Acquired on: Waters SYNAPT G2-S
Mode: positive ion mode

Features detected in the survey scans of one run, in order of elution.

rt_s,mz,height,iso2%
600,508.6639,4.4e3,-
600,606.6401,4.0e3,-
600,552.6720,3.9e3,-
600,788.5574,3.7e3,-
600,786.5619,3.6e3,-
600,688.5838,2.7e3,-
600,608.6390,2.6e3,-
604,779.1444,2.4e3,-
604,705.1312,1.6e3,-
609,288.2272,7.2e3,-
609,102.0913,6.4e3,-
609,156.0419,5.6e3,-
609,118.0862,5.4e3,-
609,236.0584,4.3e3,-
609,344.9977,3.7e3,-
609,365.1565,1.0e3,-
609,321.1300,8.8e2,-
612,833.2412,2.3e3,-
612,741.1889,2.2e3,-
612,534.2912,1.6e3,-
612,781.2466,1.2e3,-
612,467.0727,1.2e3,-
617,527.2432,5.4e3,-
617,621.1622,4.4e3,-
617,754.7797,1.8e3,-
617,549.1465,1.1e3,-
621,229.1181,7.2e3,-
621,178.1072,7.0e3,-
621,366.0497,6.4e3,-
621,357.2484,5.8e3,-
621,124.0867,4.4e3,-
621,241.1542,3.7e3,-
621,660.1162,2.6e3,-
621,409.1816,1.2e3,-
625,283.1215,3.5e3,-
625,729.1896,1.4e3,-
630,302.1581,4.6e3,-
630,659.1124,2.7e3,-
630,835.2305,1.9e3,-
630,647.1125,1.3e3,-
